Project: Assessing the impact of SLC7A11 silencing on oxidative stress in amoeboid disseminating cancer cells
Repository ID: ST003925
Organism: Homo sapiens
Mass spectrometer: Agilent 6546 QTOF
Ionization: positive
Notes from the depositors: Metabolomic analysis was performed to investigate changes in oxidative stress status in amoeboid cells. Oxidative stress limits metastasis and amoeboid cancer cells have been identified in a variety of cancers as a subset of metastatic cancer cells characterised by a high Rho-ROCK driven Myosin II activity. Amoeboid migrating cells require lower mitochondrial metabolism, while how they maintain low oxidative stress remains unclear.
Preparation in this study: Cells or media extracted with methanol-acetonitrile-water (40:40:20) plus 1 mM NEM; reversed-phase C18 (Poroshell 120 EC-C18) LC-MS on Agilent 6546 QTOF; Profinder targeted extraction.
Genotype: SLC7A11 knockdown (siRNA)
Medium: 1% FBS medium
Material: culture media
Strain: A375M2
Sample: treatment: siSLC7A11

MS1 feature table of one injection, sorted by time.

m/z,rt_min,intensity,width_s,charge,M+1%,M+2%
637.049,7.97,6.1e3,5,-,-,-
719.079,7.97,6.0e3,3,-,-,-
112.075,7.97,5.8e3,5,-,-,-
456.006,7.99,3.3e4,9,1,13,-
224.087,7.99,1.8e4,9,-,-,-
653.134,7.99,1.6e4,5,-,-,-
440.039,7.99,1.5e4,6,-,-,-
418.048,7.99,1.5e4,9,1,32,-
467.691,7.99,1.4e4,5,2,61,-
471.972,7.99,1.4e4,10,-,-,-
609.988,7.99,1.3e4,9,-,-,-
499.153,7.99,1.3e4,5,-,-,-
451.212,7.99,1.3e4,6,-,-,-
675.112,7.99,1.3e4,4,-,-,-
631.967,7.99,1.1e4,9,-,-,-
458.685,7.99,1.1e4,5,2,54,-
113.059,7.99,9.8e3,5,-,-,-
691.083,7.99,9.0e3,6,-,-,-
200.057,7.99,9.0e3,8,-,-,-
653.948,7.99,8.0e3,9,-,-,-
647.934,7.99,7.0e3,10,-,-,-
934.372,7.99,6.4e3,6,-,-,-
262.114,7.99,6.2e3,7,-,-,-
420.038,7.99,5.9e3,9,-,-,-
130.085,7.99,5.6e3,6,-,-,-
128.001,8.01,2.0e4,10,-,-,-
597.240,8.01,9.1e3,6,-,-,-
512.150,8.01,7.7e3,9,1,41,-
691.078,8.01,7.4e3,7,-,-,-
150.076,8.02,1.8e4,5,-,-,-
371.201,8.02,1.8e4,10,1,19,-
100.075,8.02,1.4e4,12,-,-,-
495.117,8.02,1.3e4,9,-,-,-
174.148,8.02,8.3e3,5,-,-,-
217.103,8.02,6.9e3,17,-,-,-
176.090,8.02,6.5e3,8,-,-,-
496.184,8.02,6.1e3,10,-,-,-
267.093,8.04,1.9e4,6,-,-,-
261.088,8.04,8.8e3,7,-,-,-
474.699,8.04,8.1e3,4,-,-,-
182.077,8.04,6.9e3,6,-,-,-
192.062,8.04,5.8e3,9,-,-,-
293.110,8.04,5.7e3,7,-,-,-
471.105,8.04,5.6e3,7,-,-,-
209.126,8.06,1.8e4,8,-,-,-
199.069,8.06,1.5e4,12,-,-,-
231.082,8.06,5.8e3,7,-,-,-
405.171,8.07,2.3e4,6,1,26,-
169.132,8.07,1.0e4,4,-,-,-
143.080,8.07,9.6e3,12,-,-,-
329.075,8.07,9.1e3,5,-,-,-
307.093,8.07,8.9e3,6,-,-,-
277.089,8.07,8.7e3,24,-,-,-
155.080,8.07,7.2e3,9,-,-,-
595.253,8.07,6.7e3,6,-,-,-
341.910,8.07,6.0e3,7,-,-,-
110.974,8.07,5.9e3,13,-,-,-
181.096,8.09,2.1e4,25,-,-,-
195.120,8.09,1.0e4,18,-,-,-
302.157,8.09,9.0e3,4,-,-,-
385.242,8.09,6.7e3,4,-,-,-
276.129,8.11,2.7e4,4,-,-,-
398.047,8.11,7.2e3,6,-,-,-
273.093,8.11,6.7e3,8,-,-,-
588.817,8.11,6.3e3,17,-,-,-
335.093,8.11,6.2e3,7,-,-,-
202.015,8.12,2.3e4,5,-,-,-
130.064,8.12,1.5e4,7,-,-,-
253.080,8.12,1.3e4,6,-,-,-
247.073,8.12,8.2e3,6,-,-,-
184.005,8.12,7.8e3,5,-,-,-
291.036,8.12,6.4e3,4,-,-,-
363.112,8.12,6.1e3,4,-,-,-
201.067,8.12,6.0e3,6,-,-,-
321.142,8.14,2.9e4,4,1,15,-
102.090,8.14,1.9e4,6,-,-,-
485.355,8.14,1.9e4,5,1,33,-
450.807,8.14,9.0e3,22,-,-,-
261.111,8.14,8.2e3,9,-,-,-
123.116,8.14,6.9e3,7,-,-,-
218.909,8.14,6.1e3,40,-,-,-
250.150,8.14,5.6e3,5,-,-,-
122.059,8.16,1.2e4,9,-,-,-
106.064,8.16,1.1e4,10,-,-,-
309.153,8.16,7.6e3,6,-,-,-
490.984,8.16,7.1e3,35,-,-,-
395.141,8.16,6.6e3,6,-,-,-
110.059,8.16,6.2e3,37,-,-,-
390.879,8.17,3.7e4,41,-,-,-
144.064,8.17,1.8e4,6,-,-,-
341.129,8.17,7.0e3,16,-,-,-
604.788,8.17,5.7e3,41,-,-,-
134.059,8.19,3.0e4,9,-,-,-
249.121,8.19,1.5e4,9,1,28,-
123.067,8.19,1.1e4,9,-,-,-
275.100,8.19,9.8e3,15,-,-,-
160.074,8.19,7.7e3,11,-,-,-
368.909,8.19,5.8e3,14,-,-,-
352.933,8.19,5.7e3,11,-,-,-
151.061,8.21,2.2e4,9,-,-,-
